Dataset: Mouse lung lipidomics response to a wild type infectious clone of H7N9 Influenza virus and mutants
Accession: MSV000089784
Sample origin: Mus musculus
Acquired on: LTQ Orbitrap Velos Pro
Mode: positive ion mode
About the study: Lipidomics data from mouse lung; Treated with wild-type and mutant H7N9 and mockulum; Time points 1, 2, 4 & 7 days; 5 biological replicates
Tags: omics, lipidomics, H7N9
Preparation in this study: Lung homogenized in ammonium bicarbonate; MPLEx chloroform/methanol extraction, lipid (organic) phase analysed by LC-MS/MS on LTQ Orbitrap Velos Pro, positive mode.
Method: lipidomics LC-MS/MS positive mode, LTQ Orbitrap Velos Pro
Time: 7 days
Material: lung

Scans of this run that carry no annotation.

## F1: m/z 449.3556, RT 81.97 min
433.108 [11]
432.459 [16]
431.378 [73]
413.411 [9]
391.368 [17]
389.308 [25]
309.163 [30]
308.180 [25]
307.228 [8]
291.143 [88]
290.178 [100]
289.104 [33]
143.048 [14]
142.076 [58]
141.059 [68]
99.105 [18]
86.113 [14]
85.094 [23]

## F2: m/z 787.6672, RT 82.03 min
770.897 [4]
769.878 [29]
769.162 [8]
727.643 [11]
184.026 [100]

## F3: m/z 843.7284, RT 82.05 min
826.764 [8]
825.736 [53]
807.775 [6]
785.779 [8]
783.800 [16]
658.607 [5]
393.130 [5]
183.999 [100]

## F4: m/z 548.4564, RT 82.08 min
539.766 [7]
531.414 [58]
530.464 [100]
529.678 [13]
513.316 [16]
512.510 [9]
503.371 [9]
493.355 [7]
491.372 [9]
490.470 [28]
488.367 [29]
487.397 [9]
475.379 [16]
449.345 [38]
448.509 [15]
418.291 [10]
306.206 [12]
305.234 [24]

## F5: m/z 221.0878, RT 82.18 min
221.088 [100]
179.041 [11]
161.030 [35]
132.999 [3]
118.984 [45]
116.968 [3]
104.968 [5]

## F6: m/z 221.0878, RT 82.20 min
204.088 [8]
203.091 [100]
193.185 [10]
179.170 [20]
177.196 [7]
175.075 [15]
165.193 [16]
163.092 [26]
161.002 [39]
149.170 [6]
137.080 [5]
125.133 [6]
123.087 [5]
121.159 [11]
119.010 [6]

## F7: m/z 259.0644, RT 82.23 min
242.286 [27]
241.188 [100]
231.057 [13]
227.129 [11]
223.217 [21]
218.053 [7]
217.141 [49]
215.089 [9]
213.131 [7]
203.196 [15]
201.104 [14]
199.231 [25]
189.047 [6]
185.158 [12]
175.144 [14]
156.936 [28]
147.140 [7]
143.169 [7]

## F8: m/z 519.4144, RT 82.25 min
503.156 [12]
502.384 [30]
501.436 [100]
500.519 [8]
491.290 [7]
483.411 [12]
474.299 [7]
461.421 [24]
460.301 [7]
459.276 [34]
457.397 [7]
445.328 [12]
420.335 [7]
389.285 [6]
387.290 [11]
371.252 [7]
349.215 [8]
254.920 [9]

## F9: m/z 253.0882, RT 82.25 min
211.031 [18]
195.035 [9]
168.984 [100]
150.973 [5]
132.963 [20]
126.937 [13]
116.968 [9]
109.101 [4]
108.926 [71]
100.112 [7]

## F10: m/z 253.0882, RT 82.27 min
236.201 [4]
235.101 [50]
217.090 [14]
210.955 [100]
207.047 [8]
197.050 [5]
195.055 [22]
192.997 [16]
169.041 [11]

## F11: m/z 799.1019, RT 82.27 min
739.562 [7]
657.514 [5]
593.588 [6]
429.065 [23]
314.923 [7]
185.075 [6]
184.073 [100]
146.982 [10]
100.112 [5]

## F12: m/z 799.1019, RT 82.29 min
782.835 [7]
781.749 [83]
780.797 [57]
764.799 [6]
763.764 [9]
756.754 [10]
755.562 [30]
740.652 [35]
739.641 [100]
724.532 [7]
722.748 [6]
658.718 [16]
657.686 [39]
637.488 [6]
605.307 [11]
543.564 [6]
429.188 [9]
183.984 [29]

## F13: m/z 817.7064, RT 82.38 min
800.841 [7]
799.642 [40]
759.685 [7]
757.764 [7]
677.715 [7]
186.135 [5]
184.979 [18]
184.016 [100]

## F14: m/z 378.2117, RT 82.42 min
362.128 [10]
361.150 [63]
360.292 [100]
359.336 [16]
343.151 [19]
342.172 [16]
320.188 [13]
319.155 [26]
318.216 [27]
291.138 [15]
279.200 [9]
248.142 [18]
231.194 [9]
141.106 [10]
115.126 [11]
113.057 [8]
111.043 [12]
99.045 [11]

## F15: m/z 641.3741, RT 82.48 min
624.445 [38]
623.576 [100]
622.652 [40]
605.599 [15]
604.949 [18]
599.398 [30]
583.400 [37]
581.392 [34]
578.617 [15]
567.433 [19]
547.436 [15]
469.435 [14]
459.368 [14]
455.387 [13]
441.129 [16]
283.290 [31]
255.163 [13]
195.053 [60]

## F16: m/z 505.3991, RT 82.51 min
497.276 [16]
488.369 [22]
487.378 [100]
469.451 [8]
463.427 [8]
460.334 [9]
459.445 [8]
448.463 [10]
447.359 [18]
445.200 [33]
433.174 [11]
417.229 [12]
406.249 [9]
345.372 [6]
343.245 [7]
269.285 [10]
246.173 [7]
181.132 [8]

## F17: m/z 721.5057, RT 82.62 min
703.663 [100]
702.807 [19]
685.647 [21]
665.563 [15]
663.547 [37]
661.480 [80]
647.459 [18]
633.477 [13]
603.459 [12]
597.624 [22]
595.227 [20]
591.482 [15]
575.470 [18]
563.468 [11]
549.348 [19]
465.375 [13]
463.357 [11]
184.081 [95]

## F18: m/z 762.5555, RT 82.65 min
551.327 [7]
495.266 [14]
184.073 [100]
125.000 [5]
100.112 [55]

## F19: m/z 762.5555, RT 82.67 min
744.637 [9]
663.451 [100]
607.427 [9]
183.987 [35]

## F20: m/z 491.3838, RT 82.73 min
482.993 [9]
474.342 [15]
473.396 [100]
455.329 [17]
450.022 [7]
449.351 [7]
447.457 [6]
446.387 [6]
445.463 [10]
435.104 [19]
433.407 [11]
431.343 [28]
417.304 [8]
403.202 [15]
392.293 [8]
391.337 [6]
361.187 [6]
333.062 [6]

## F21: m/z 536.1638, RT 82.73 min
476.870 [5]
417.856 [5]
415.036 [46]
359.028 [16]
344.976 [23]
341.018 [10]
326.966 [8]
299.062 [100]
281.051 [80]
239.094 [6]
223.063 [9]
221.084 [13]
167.055 [11]
149.045 [58]
147.065 [4]
100.112 [7]

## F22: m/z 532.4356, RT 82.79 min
532.442 [100]
515.347 [99]
514.463 [65]
513.475 [5]
497.350 [11]
496.665 [6]
488.323 [5]
487.069 [9]
474.434 [11]
473.298 [9]
472.288 [19]
458.288 [6]
444.303 [9]
433.296 [52]
403.215 [5]
384.262 [5]
301.215 [5]
122.991 [5]

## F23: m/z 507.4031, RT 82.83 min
490.332 [22]
489.377 [100]
471.496 [16]
463.301 [5]
462.355 [86]
461.438 [13]
450.161 [25]
449.414 [17]
448.442 [21]
447.299 [30]
433.338 [9]
419.406 [5]
391.403 [5]
253.145 [5]

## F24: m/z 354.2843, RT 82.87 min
337.236 [30]
336.137 [6]
175.097 [65]
103.070 [100]

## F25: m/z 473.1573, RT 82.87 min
417.219 [13]
361.156 [11]
341.156 [4]
325.161 [5]
267.119 [6]
255.120 [5]
237.083 [34]
209.077 [5]
195.036 [100]
181.083 [5]
116.968 [18]
103.075 [16]

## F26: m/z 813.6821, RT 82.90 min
795.712 [26]
753.669 [5]
628.548 [14]
183.963 [100]

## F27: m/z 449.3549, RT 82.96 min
449.358 [100]
389.251 [5]
317.218 [5]
309.266 [4]
292.965 [4]
207.078 [5]
151.028 [6]
150.026 [14]
149.133 [5]
149.023 [13]
137.132 [6]
123.116 [6]
120.917 [4]
113.060 [5]
109.101 [9]
102.040 [5]
100.124 [4]
95.085 [7]

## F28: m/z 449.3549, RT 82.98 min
433.170 [24]
432.235 [17]
431.360 [79]
430.473 [6]
391.381 [21]
389.366 [19]
361.320 [6]
309.265 [30]
308.292 [36]
307.222 [8]
291.131 [100]
290.152 [87]
289.255 [43]
143.097 [16]
142.111 [58]
141.084 [84]
99.048 [15]
85.067 [31]

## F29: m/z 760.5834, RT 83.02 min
743.713 [9]
742.680 [13]
700.673 [5]
619.583 [6]
505.108 [11]
503.261 [4]
429.157 [4]
283.020 [5]
282.018 [5]
280.979 [9]
183.996 [100]

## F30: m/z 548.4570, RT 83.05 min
540.330 [11]
531.383 [69]
530.493 [100]
513.421 [20]
512.418 [16]
503.430 [13]
493.318 [11]
491.347 [19]
490.326 [23]
489.499 [13]
488.352 [23]
475.449 [19]
461.354 [17]
449.431 [55]
448.383 [30]
418.327 [26]
306.206 [19]
305.186 [11]

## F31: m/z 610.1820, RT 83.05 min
418.995 [15]
415.036 [5]
400.984 [28]
355.069 [81]
344.976 [13]
326.966 [5]
299.062 [43]
285.009 [100]
283.263 [23]
281.051 [37]
266.999 [18]
239.095 [27]
225.043 [8]
221.084 [58]
167.055 [9]
149.045 [47]
100.112 [7]

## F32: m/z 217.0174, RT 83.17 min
200.059 [10]
199.111 [100]
198.226 [6]
189.196 [19]
183.136 [16]
176.036 [38]
175.148 [24]
173.069 [66]
170.927 [6]
159.093 [9]
158.077 [15]
157.095 [100]
155.124 [41]
147.136 [24]
145.151 [6]
143.042 [8]
135.173 [5]
115.065 [18]

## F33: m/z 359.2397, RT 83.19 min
342.237 [47]
341.244 [100]
323.245 [9]
318.205 [7]
317.128 [16]
315.261 [11]
314.361 [8]
313.309 [12]
303.331 [8]
299.063 [31]
289.164 [7]
285.182 [15]
275.344 [7]
271.154 [23]
247.193 [9]
211.099 [12]
197.001 [15]
136.889 [11]

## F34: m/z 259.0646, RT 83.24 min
242.104 [65]
241.230 [100]
227.037 [21]
217.093 [59]
215.256 [17]
213.050 [5]
201.208 [10]
199.208 [30]
185.137 [10]
175.194 [11]
163.189 [6]
159.090 [9]
157.003 [32]
149.171 [7]
135.181 [6]
123.090 [5]
109.139 [7]
72.100 [6]

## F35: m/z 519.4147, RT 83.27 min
503.273 [9]
502.329 [20]
501.386 [100]
500.533 [14]
483.520 [10]
474.399 [11]
473.444 [10]
461.426 [20]
459.309 [31]
458.442 [7]
457.514 [9]
445.380 [18]
443.371 [8]
420.310 [11]
389.288 [8]
387.304 [7]
281.007 [7]
255.126 [7]

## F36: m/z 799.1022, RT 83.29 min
781.751 [63]
780.771 [56]
763.657 [9]
756.605 [19]
755.698 [21]
741.524 [8]
740.652 [58]
739.702 [100]
736.957 [8]
711.746 [10]
658.737 [10]
657.600 [47]
656.592 [9]
551.413 [8]
525.504 [13]
445.292 [8]
429.088 [12]
184.036 [32]

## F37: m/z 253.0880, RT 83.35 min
235.168 [68]
225.131 [5]
217.215 [11]
210.982 [100]
207.237 [7]
197.143 [4]
195.032 [20]
193.028 [22]
179.112 [5]
169.026 [8]
123.077 [4]

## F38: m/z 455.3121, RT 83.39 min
438.405 [44]
437.380 [100]
419.306 [13]
409.427 [11]
399.235 [11]
397.414 [11]
395.262 [33]
381.171 [18]
367.331 [13]
329.170 [14]
325.213 [12]
315.203 [20]
281.157 [10]
267.217 [15]
251.196 [10]
211.134 [10]
209.171 [14]
179.227 [10]

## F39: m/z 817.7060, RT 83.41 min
800.745 [6]
799.834 [32]
798.803 [5]
775.640 [6]
759.702 [7]
758.723 [8]
757.776 [9]
677.597 [4]
676.655 [5]
632.664 [5]
184.996 [19]
184.000 [100]

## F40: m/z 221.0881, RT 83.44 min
221.088 [100]
179.041 [8]
161.031 [27]
132.999 [2]
118.984 [31]
116.968 [2]
104.968 [3]

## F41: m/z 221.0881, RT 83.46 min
204.093 [11]
203.132 [100]
193.157 [13]
185.223 [4]
179.208 [18]
177.187 [10]
165.102 [21]
163.102 [23]
161.093 [19]
149.067 [5]
137.040 [5]
125.061 [8]
123.127 [4]
121.108 [7]

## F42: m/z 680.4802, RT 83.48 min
663.587 [21]
662.435 [100]
645.632 [4]
626.930 [12]
624.397 [39]
622.403 [12]
620.449 [9]
617.645 [6]
608.512 [5]
606.366 [7]
563.548 [4]
550.436 [5]

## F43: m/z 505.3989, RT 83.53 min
496.934 [13]
488.380 [23]
487.442 [100]
470.288 [7]
469.474 [11]
460.361 [8]
459.098 [9]
447.225 [21]
445.357 [25]
443.396 [11]
417.218 [23]
413.405 [6]
391.184 [7]
323.328 [8]
311.190 [6]
283.147 [8]
253.103 [7]
123.110 [7]

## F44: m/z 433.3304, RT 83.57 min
416.296 [7]
415.316 [20]
345.157 [5]
322.898 [46]
321.883 [5]
320.917 [56]
318.974 [8]
307.147 [26]
293.147 [32]
289.081 [92]
275.088 [100]
210.931 [6]
208.887 [5]
148.983 [17]
141.069 [64]
127.087 [58]
85.112 [27]

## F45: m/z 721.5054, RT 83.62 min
185.077 [15]
184.073 [100]

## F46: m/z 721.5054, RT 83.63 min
703.520 [100]
685.505 [14]
676.969 [16]
663.519 [29]
661.498 [73]
659.667 [15]
647.497 [37]
597.543 [16]
591.610 [15]
589.439 [16]
573.387 [14]
535.459 [24]
533.552 [32]
521.521 [13]
475.321 [13]
419.023 [15]
403.391 [16]
183.988 [85]

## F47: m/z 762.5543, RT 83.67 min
744.704 [7]
663.487 [100]
607.487 [8]
184.033 [35]

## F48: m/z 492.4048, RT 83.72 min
475.398 [21]
449.022 [4]
448.327 [100]
447.370 [12]
433.330 [6]

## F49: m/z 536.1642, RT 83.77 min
476.870 [5]
417.857 [6]
415.036 [44]
359.028 [15]
344.976 [26]
341.018 [11]
326.965 [8]
299.061 [100]
281.051 [81]
239.094 [6]
223.063 [10]
221.084 [14]
167.055 [12]
149.045 [62]
147.065 [5]
100.112 [6]

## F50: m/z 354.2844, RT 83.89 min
337.240 [29]
336.403 [7]
175.049 [63]
103.081 [100]

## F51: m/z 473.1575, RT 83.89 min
417.218 [14]
361.156 [9]
267.120 [6]
237.083 [32]
195.036 [100]
181.083 [4]
123.041 [4]
116.968 [18]
103.075 [10]
100.112 [4]

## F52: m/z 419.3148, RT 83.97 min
402.290 [4]
401.337 [21]
383.468 [4]
377.071 [7]
363.216 [6]
359.225 [5]
293.169 [25]
289.276 [5]
275.087 [100]
261.080 [8]
149.014 [14]
141.173 [5]
127.089 [60]
113.095 [4]

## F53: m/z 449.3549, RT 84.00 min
433.153 [8]
432.328 [11]
431.337 [83]
413.439 [8]
403.419 [7]
391.287 [12]
389.325 [23]
309.227 [36]
308.102 [26]
307.179 [7]
291.116 [100]
290.133 [94]
288.969 [34]
143.003 [15]
142.040 [70]
141.036 [79]
100.051 [14]
99.099 [23]

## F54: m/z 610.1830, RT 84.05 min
418.996 [7]
415.037 [10]
400.985 [12]
355.070 [100]
344.977 [5]
299.062 [19]
285.010 [31]
283.263 [9]
281.051 [15]
266.999 [6]
239.094 [13]
221.084 [27]
149.045 [16]

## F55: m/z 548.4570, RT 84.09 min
531.396 [44]
530.428 [100]
513.337 [14]
512.471 [12]
492.325 [7]
491.279 [13]
490.324 [18]
489.328 [8]
488.514 [24]
475.407 [12]
474.465 [10]
449.448 [44]
448.381 [15]
418.343 [14]
417.254 [9]
343.206 [9]
306.190 [9]
305.203 [16]

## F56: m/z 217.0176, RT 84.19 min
200.070 [17]
199.135 [86]
189.138 [11]
185.075 [14]
176.006 [42]
175.186 [22]
173.097 [62]
171.092 [6]
161.190 [14]
159.184 [8]
158.016 [7]
157.074 [100]
155.053 [43]
147.116 [15]
143.013 [11]
133.161 [11]
129.067 [14]
115.126 [14]

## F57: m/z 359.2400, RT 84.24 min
350.290 [7]
342.265 [27]
341.257 [100]
317.358 [17]
316.240 [7]
315.309 [8]
313.341 [8]
303.188 [12]
301.262 [15]
299.150 [21]
297.311 [10]
271.145 [12]
237.145 [7]
227.138 [7]
211.151 [14]
197.134 [15]
137.105 [11]
123.095 [7]

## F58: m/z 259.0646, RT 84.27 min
242.124 [39]
241.088 [79]
231.073 [12]
216.941 [100]
213.134 [13]
207.080 [7]
203.068 [14]
201.150 [14]
199.046 [21]
198.143 [9]
185.144 [9]
171.157 [8]
156.951 [15]
149.048 [5]
135.103 [8]

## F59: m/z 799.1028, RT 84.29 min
781.767 [52]
780.814 [35]
756.702 [9]
755.606 [23]
753.792 [8]
741.648 [12]
740.664 [46]
739.611 [100]
738.484 [21]
710.748 [8]
675.662 [8]
669.498 [8]
657.671 [32]
637.306 [8]
605.044 [16]
547.229 [7]
429.099 [7]
183.989 [32]

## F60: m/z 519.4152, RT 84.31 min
503.136 [8]
502.452 [28]
501.454 [100]
500.467 [8]
484.390 [7]
483.401 [13]
475.452 [7]
461.302 [26]
459.450 [28]
445.284 [11]
420.357 [9]
419.331 [7]
387.213 [13]
371.375 [9]
313.225 [9]
255.245 [6]
195.162 [9]
123.065 [8]

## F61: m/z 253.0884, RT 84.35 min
236.122 [6]
235.140 [63]
225.170 [8]
217.174 [12]
211.011 [100]
207.210 [8]
197.158 [5]
195.036 [23]
192.980 [18]
169.035 [10]
137.089 [4]

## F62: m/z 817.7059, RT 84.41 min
800.568 [10]
799.757 [33]
798.996 [5]
781.779 [4]
775.685 [5]
759.730 [10]
758.657 [10]
757.793 [9]
677.682 [9]
676.633 [6]
186.075 [5]
184.996 [14]
184.000 [100]

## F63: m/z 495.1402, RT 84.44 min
439.203 [23]
383.140 [7]
259.065 [100]

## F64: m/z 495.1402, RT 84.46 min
477.407 [9]
439.225 [28]
259.030 [100]

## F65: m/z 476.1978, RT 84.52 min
459.169 [100]
458.541 [31]
457.361 [5]
443.103 [8]
420.269 [9]
418.332 [4]
416.404 [6]
369.102 [30]
295.157 [5]
221.087 [7]

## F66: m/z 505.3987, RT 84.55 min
496.759 [13]
489.340 [6]
488.513 [25]
487.449 [100]
474.923 [9]
459.521 [6]
447.218 [24]
445.368 [23]
417.420 [11]
405.365 [7]
393.478 [10]
375.344 [12]
373.404 [8]
343.233 [6]
297.322 [7]
283.084 [6]
277.252 [8]
269.215 [7]

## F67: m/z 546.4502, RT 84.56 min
529.416 [16]
528.422 [11]
447.316 [100]

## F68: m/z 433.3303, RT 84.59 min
416.280 [6]
415.353 [21]
373.223 [5]
345.176 [5]
322.946 [36]
320.930 [51]
318.985 [9]
307.208 [28]
293.146 [27]
289.164 [85]
275.079 [100]
210.993 [9]
208.938 [5]
149.009 [22]
141.064 [67]
127.089 [64]
99.083 [16]
85.104 [35]

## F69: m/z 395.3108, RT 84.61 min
378.357 [10]
377.298 [100]
359.316 [19]
349.401 [7]
337.263 [12]
335.229 [27]
307.244 [10]
263.196 [5]
253.137 [6]
251.247 [7]
193.215 [8]
179.155 [9]
165.206 [10]
151.138 [17]
137.119 [5]
125.118 [6]
111.108 [7]
109.145 [7]

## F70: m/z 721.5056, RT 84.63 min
185.077 [13]
184.073 [100]

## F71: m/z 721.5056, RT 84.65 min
704.715 [26]
703.766 [100]
702.918 [22]
685.651 [17]
675.690 [11]
663.611 [12]
661.572 [63]
660.892 [13]
647.304 [24]
633.630 [13]
607.432 [13]
605.506 [14]
597.565 [13]
591.401 [20]
578.634 [13]
547.521 [11]
517.330 [17]
184.076 [64]

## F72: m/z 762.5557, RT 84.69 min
744.696 [9]
663.497 [100]
607.409 [7]
577.664 [5]
184.018 [35]

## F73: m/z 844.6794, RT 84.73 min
827.931 [11]
826.829 [45]
808.903 [7]
785.639 [9]
784.616 [12]
703.850 [7]
659.698 [7]
580.512 [4]
393.108 [8]
184.964 [6]
184.025 [100]

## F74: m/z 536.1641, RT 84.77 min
476.869 [6]
417.857 [6]
415.036 [47]
359.028 [14]
344.976 [23]
341.018 [12]
326.965 [7]
299.062 [100]
281.051 [81]
239.094 [6]
223.063 [10]
221.084 [11]
167.055 [13]
149.045 [60]
147.065 [5]
100.112 [4]
